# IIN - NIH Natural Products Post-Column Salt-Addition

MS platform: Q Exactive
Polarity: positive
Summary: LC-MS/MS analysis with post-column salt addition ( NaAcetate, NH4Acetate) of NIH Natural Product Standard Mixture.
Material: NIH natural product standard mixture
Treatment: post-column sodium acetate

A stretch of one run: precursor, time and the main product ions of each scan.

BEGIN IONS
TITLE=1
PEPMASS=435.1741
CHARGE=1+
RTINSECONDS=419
375.1541 100
345.1436 84
267.0597 6
264.9485 6
114.1528 6
104.9925 12
END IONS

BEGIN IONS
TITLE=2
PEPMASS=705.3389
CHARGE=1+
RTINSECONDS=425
684.9214 4
425.1933 68
365.2352 3
328.9878 3
303.1354 100
303.1012 7
302.0908 3
176.0441 3
157.0620 17
86.0368 3
END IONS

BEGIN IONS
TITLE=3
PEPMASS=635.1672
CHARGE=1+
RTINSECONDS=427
362.9261 4
329.0779 100
294.9348 1
226.9512 27
226.9285 1
158.9638 16
90.9765 16
END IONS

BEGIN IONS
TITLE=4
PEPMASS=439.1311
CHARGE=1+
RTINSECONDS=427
439.1287 15
365.1023 5
347.0918 2
339.0836 100
311.0547 12
293.0450 5
255.0259 8
254.0182 29
238.9951 15
195.0284 3
END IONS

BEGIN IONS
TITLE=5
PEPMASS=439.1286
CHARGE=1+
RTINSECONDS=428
439.1288 13
365.1027 6
347.0907 3
339.0836 100
311.0545 15
293.0431 5
255.0259 9
254.0183 33
238.9947 15
195.0281 3
END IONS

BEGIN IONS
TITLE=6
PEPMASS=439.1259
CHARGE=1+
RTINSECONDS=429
365.0999 10
347.0934 6
339.0836 100
311.0546 31
293.0451 8
255.0254 12
254.0182 33
238.9951 13
213.0545 4
195.0294 5
END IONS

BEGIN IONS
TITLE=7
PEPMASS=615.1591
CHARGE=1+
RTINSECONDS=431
435.4272 2
374.2356 2
350.3758 2
323.0884 10
315.0620 23
272.0293 3
255.0261 8
254.0182 100
238.9946 29
END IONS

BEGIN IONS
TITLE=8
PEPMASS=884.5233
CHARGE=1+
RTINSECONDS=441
799.4636 7
714.4134 5
601.3329 9
544.3087 17
445.2442 71
436.8497 3
360.1912 100
332.1952 12
275.1389 41
193.8553 3
END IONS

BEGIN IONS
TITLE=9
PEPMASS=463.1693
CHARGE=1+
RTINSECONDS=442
395.1822 12
270.8036 3
225.9510 3
116.8463 2
92.0888 2
90.9766 100
83.9069 2
END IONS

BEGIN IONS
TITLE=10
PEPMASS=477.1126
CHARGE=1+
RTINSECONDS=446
409.1254 100
349.1042 16
327.1220 14
309.1118 2
281.1165 6
251.0674 4
245.0812 4
229.0846 2
227.0699 20
83.0491 76
END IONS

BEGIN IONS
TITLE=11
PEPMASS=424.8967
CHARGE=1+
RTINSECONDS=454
357.1476 14
357.1082 5
343.1320 2
335.7942 2
288.9218 50
267.1000 4
220.9346 87
158.9634 4
153.1469 2
90.9766 100
END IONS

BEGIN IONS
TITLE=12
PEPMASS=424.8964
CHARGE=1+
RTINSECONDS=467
393.0956 4
357.1483 5
357.1081 5
343.1312 3
288.9540 3
288.9217 56
220.9344 94
158.9638 2
153.0181 2
90.9766 100
END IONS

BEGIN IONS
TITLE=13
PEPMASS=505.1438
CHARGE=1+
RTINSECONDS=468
437.1563 100
377.1354 56
355.1547 6
305.1156 4
299.0910 42
287.0905 9
269.0804 43
255.1011 11
181.0489 7
163.0387 57
END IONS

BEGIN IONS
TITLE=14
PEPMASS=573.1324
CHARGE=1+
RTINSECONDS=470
437.1564 100
377.1359 49
299.0910 46
287.0910 6
269.0800 37
255.1012 11
232.9059 7
219.1016 7
181.0493 8
163.0386 53
END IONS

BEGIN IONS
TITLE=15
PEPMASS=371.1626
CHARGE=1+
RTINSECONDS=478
371.1633 100
325.2049 5
307.1946 2
303.0758 3
302.0737 2
285.1723 6
269.1779 2
267.1628 31
116.9858 1
98.9752 3
END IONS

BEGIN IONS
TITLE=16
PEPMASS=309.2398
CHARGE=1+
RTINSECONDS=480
309.2397 100
189.9206 6
90.9765 5
END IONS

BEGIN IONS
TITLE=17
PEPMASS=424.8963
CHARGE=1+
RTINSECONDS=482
357.1465 5
338.8617 2
289.1740 2
288.9215 58
220.9343 95
158.9649 3
90.9765 100
END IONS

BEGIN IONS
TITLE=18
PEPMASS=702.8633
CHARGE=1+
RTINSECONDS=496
591.5939 2
581.4589 2
430.9140 6
362.9265 19
305.7159 2
294.9376 3
294.8772 2
226.9511 100
158.9637 48
90.9765 36
END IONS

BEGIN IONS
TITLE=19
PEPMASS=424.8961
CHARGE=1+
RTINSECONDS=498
407.2193 3
357.1478 3
313.0617 3
288.9214 62
267.1017 4
231.0111 2
220.9342 90
220.9125 4
97.1009 2
90.9765 100
END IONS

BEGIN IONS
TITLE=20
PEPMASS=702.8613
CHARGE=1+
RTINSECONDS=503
599.3015 2
561.2317 2
451.3386 2
430.9122 7
428.1793 2
362.9259 19
294.9385 4
226.9513 100
158.9639 46
90.9765 39
END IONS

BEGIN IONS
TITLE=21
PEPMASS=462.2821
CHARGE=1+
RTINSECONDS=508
417.2264 61
406.2485 92
338.1858 100
334.2527 19
316.1301 24
270.1231 33
266.1896 40
211.1355 18
210.1274 15
198.1273 35
END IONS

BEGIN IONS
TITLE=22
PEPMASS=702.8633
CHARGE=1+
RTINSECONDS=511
433.9317 2
430.9144 7
430.7511 2
398.0414 2
362.9263 21
296.9728 2
294.9385 6
226.9513 100
158.9639 52
90.9765 37
END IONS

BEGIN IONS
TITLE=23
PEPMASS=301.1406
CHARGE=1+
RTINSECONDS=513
301.1407 98
232.9075 14
164.9202 100
121.9626 4
END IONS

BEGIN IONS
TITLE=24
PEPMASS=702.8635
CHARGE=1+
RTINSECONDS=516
669.2932 2
430.9131 7
430.8377 2
362.9256 26
294.9395 5
294.8784 2
226.9513 100
158.9639 47
91.8640 2
90.9765 37
END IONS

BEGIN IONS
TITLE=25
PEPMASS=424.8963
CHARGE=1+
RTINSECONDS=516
357.1482 3
343.1317 2
319.0816 2
288.9214 52
220.9344 77
171.1192 2
101.8874 2
90.9766 100
END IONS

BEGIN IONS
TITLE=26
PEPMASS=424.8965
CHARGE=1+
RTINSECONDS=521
357.1468 3
343.1299 3
288.9216 56
242.2620 2
220.9344 97
104.0648 2
90.9765 100
77.0450 2
END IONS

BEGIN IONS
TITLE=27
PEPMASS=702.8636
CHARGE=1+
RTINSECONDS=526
598.4932 2
430.9123 6
362.9259 19
294.9388 5
226.9512 100
198.8242 2
158.9639 53
156.8683 2
90.9765 40
86.9848 2
END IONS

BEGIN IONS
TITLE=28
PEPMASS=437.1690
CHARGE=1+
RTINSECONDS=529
437.1689 100
419.1599 5
393.1796 32
337.0813 2
313.0441 9
300.8944 4
281.0547 3
269.0536 4
232.9080 10
164.9202 14
END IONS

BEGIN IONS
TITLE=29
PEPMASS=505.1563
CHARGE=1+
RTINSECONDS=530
459.2164 5
459.1512 100
437.1695 80
433.1710 6
393.1781 13
323.1033 4
313.0441 7
300.8968 8
232.9076 11
164.9201 10
END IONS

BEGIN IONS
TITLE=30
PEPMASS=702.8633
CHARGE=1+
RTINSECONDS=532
438.1937 2
430.9135 6
362.9253 22
332.6982 1
294.9388 5
226.9512 100
158.9638 56
149.9924 1
90.9765 36
END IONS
